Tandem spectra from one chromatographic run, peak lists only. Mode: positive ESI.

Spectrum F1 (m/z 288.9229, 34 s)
90.976 (100) 220.934 (28)

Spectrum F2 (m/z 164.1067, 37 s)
140.062 (2) 164.107 (100)

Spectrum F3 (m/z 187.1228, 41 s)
81.033 (1) 95.017 (1) 99.043 (1)
131.085 (1) 134.961 (1) 142.950 (1)
159.067 (1) 159.080 (1) 159.116 (1)
163.927 (1) 163.964 (1) 181.948 (2)
187.123 (100)

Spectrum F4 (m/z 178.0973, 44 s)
52.979 (1) 119.085 (1) 136.850 (2)
150.089 (1) 172.942 (7) 174.932 (1)
178.097 (100)

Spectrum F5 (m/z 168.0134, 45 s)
130.981 (14) 144.997 (100) 153.997 (4)
168.013 (7)

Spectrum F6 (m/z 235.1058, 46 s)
111.053 (17) 113.963 (12) 131.974 (21)
151.039 (51) 154.990 (3) 175.111 (2)
211.931 (3) 217.159 (2) 235.106 (100)

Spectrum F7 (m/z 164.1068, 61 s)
119.085 (1) 164.107 (100)

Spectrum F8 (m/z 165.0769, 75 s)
119.085 (1) 123.080 (1) 137.023 (1)
137.059 (1) 137.096 (1) 147.080 (1)
165.077 (100)

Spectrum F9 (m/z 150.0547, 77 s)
91.054 (7) 116.966 (4) 119.085 (12)
132.044 (100) 139.982 (3) 150.054 (71)

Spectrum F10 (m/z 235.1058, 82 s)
111.053 (14) 131.974 (2) 151.039 (36)
175.086 (1) 217.015 (5) 217.098 (3)
235.106 (100)

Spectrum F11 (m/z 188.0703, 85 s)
106.086 (2) 128.070 (1) 142.085 (1)
160.110 (1) 170.079 (1) 188.070 (100)

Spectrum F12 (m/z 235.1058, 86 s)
111.053 (13) 131.974 (1) 136.075 (1)
151.039 (37) 175.086 (1) 217.014 (6)
217.098 (3) 217.158 (1) 235.106 (100)

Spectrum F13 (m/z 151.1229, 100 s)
95.085 (1) 105.069 (1) 109.065 (1)
123.044 (1) 123.080 (2) 133.064 (1)
151.122 (100)

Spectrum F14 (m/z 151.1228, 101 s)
105.069 (1) 109.064 (1) 123.044 (1)
123.080 (1) 133.065 (1) 151.122 (100)

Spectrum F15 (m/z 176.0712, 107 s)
120.080 (1) 132.044 (1) 134.096 (1)
148.076 (1) 148.112 (1) 161.046 (1)
176.070 (100)

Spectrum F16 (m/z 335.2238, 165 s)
150.127 (47) 303.141 (100) 317.066 (8)
317.115 (7) 317.155 (45)

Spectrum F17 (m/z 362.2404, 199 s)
361.183 (1) 362.240 (100)

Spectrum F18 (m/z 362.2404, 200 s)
361.182 (1) 362.240 (100)

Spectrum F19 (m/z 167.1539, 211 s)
167.060 (5) 167.073 (21) 167.154 (100)

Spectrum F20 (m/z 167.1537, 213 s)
167.060 (5) 167.072 (21) 167.154 (100)

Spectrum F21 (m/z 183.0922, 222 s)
99.044 (1) 123.080 (1) 137.096 (1)
141.091 (2) 155.106 (1) 165.091 (2)
183.091 (100)

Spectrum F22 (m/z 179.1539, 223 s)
178.065 (3) 179.037 (2) 179.059 (12)
179.072 (18) 179.084 (4) 179.154 (100)

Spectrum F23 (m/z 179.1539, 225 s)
178.065 (2) 179.059 (10) 179.072 (12)
179.083 (3) 179.154 (100)

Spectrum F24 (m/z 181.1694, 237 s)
181.075 (69) 181.086 (15) 181.169 (100)

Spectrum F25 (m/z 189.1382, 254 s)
147.080 (1) 161.059 (2) 161.096 (1)
189.138 (100)

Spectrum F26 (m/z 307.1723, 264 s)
185.136 (100) 186.139 (7) 307.173 (85)

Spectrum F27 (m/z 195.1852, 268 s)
135.080 (1) 149.096 (1) 177.090 (1)
195.185 (100)

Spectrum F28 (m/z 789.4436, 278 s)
789.443 (100)

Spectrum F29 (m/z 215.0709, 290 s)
121.028 (44) 215.070 (100)

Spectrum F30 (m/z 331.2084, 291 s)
330.195 (3) 331.173 (15) 331.207 (100)

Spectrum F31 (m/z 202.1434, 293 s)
160.076 (3) 174.090 (5) 178.073 (9)
184.075 (3) 202.141 (100)

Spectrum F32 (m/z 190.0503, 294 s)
146.060 (2) 190.050 (100)

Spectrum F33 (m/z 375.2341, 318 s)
374.223 (16) 375.234 (100)

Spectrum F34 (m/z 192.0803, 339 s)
164.080 (1) 164.106 (1) 169.064 (8)
174.091 (1) 192.081 (100)

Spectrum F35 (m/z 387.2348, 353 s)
387.235 (100)

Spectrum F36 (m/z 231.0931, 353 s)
171.057 (1) 213.090 (1) 231.094 (100)

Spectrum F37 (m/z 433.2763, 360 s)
432.264 (38) 433.276 (100)

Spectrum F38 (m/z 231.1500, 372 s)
96.081 (6) 119.049 (100) 231.150 (65)

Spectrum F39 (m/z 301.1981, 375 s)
145.028 (1) 151.039 (1) 177.054 (9)
227.068 (1) 241.085 (2) 241.120 (1)
255.101 (1) 255.137 (1) 255.174 (1)
259.094 (1) 269.080 (2) 273.112 (1)
283.095 (1) 283.132 (2) 283.166 (1)
286.047 (6) 290.014 (1) 301.198 (100)

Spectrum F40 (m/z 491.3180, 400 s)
490.306 (26) 491.318 (100)

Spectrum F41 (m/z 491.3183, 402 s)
490.306 (47) 491.317 (100)

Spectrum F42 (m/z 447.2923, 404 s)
446.279 (57) 447.290 (100)

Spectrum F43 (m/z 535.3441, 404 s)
534.332 (17) 535.344 (100)

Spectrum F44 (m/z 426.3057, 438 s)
101.059 (100) 426.299 (5)

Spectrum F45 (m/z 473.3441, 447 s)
95.085 (77) 107.085 (89) 109.100 (87)
121.101 (86) 125.095 (97) 129.054 (100)
133.100 (84) 137.059 (70) 137.095 (68)
149.023 (79) 151.038 (90) 151.074 (94)
159.117 (88) 192.806 (77) 193.083 (82)
226.179 (95) 245.138 (100) 404.022 (74)

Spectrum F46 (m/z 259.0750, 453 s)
105.033 (3) 119.049 (1) 199.075 (1)
213.127 (1) 217.086 (1) 227.070 (1)
231.101 (1) 231.138 (1) 241.120 (2)
247.043 (1) 259.076 (100)

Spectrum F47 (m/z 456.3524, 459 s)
54.901 (78) 54.966 (71) 76.036 (93)
77.112 (74) 86.059 (73) 173.069 (75)
180.058 (91) 185.773 (91) 196.231 (97)
199.924 (95) 241.306 (88) 252.842 (90)
275.218 (100) 346.020 (86)

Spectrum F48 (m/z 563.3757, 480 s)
562.363 (42) 563.375 (100)

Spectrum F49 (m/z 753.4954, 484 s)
753.495 (100)

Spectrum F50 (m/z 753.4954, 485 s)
753.495 (100)

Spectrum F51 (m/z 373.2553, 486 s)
372.243 (15) 373.255 (100)

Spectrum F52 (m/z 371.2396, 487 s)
371.239 (100)

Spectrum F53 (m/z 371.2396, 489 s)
371.205 (7) 371.240 (100)

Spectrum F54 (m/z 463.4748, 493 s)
133.101 (23) 214.254 (100) 223.850 (24)
321.673 (28) 365.319 (63) 383.329 (50)
440.188 (22)

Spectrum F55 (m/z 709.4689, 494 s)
709.469 (100)

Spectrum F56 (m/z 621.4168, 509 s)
620.406 (36) 621.417 (100)

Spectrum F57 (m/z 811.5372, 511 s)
811.536 (100) 811.665 (4) 811.723 (3)

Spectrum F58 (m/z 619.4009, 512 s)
619.401 (100)

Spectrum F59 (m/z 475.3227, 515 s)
474.310 (15) 475.323 (100)

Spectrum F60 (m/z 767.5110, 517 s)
767.511 (100) 767.630 (4) 767.685 (3)

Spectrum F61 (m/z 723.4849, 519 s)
723.485 (100)

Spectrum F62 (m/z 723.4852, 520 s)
723.485 (100)

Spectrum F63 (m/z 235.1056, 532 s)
111.053 (22) 151.039 (56) 152.042 (3)
235.106 (100)

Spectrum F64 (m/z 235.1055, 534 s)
111.053 (17) 151.039 (46) 235.106 (100)

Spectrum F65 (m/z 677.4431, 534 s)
677.443 (100)

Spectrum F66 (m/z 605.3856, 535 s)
605.386 (100)

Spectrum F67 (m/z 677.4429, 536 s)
676.435 (1) 677.442 (100)

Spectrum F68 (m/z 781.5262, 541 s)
79.921 (1) 198.201 (1) 781.526 (100)

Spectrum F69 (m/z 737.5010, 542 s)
737.501 (100) 737.613 (3)

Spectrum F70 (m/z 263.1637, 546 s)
59.049 (2) 109.101 (2) 121.101 (2)
147.080 (2) 147.116 (1) 175.075 (2)
175.111 (2) 189.127 (1) 203.142 (2)
205.122 (21) 217.159 (6) 235.112 (2)
245.061 (1) 245.121 (1) 245.153 (42)
245.187 (4) 263.165 (100)

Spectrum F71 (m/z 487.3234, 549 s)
487.323 (100)

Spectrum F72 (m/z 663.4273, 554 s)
663.427 (100)

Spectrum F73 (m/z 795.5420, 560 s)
795.541 (100) 795.668 (3)

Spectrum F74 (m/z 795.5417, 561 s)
795.542 (100) 795.668 (3) 795.724 (3)

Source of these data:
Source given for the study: environmental samples
Instrument: LTQ Orbitrap Elite
Material: sea spray aerosol on filter
Project: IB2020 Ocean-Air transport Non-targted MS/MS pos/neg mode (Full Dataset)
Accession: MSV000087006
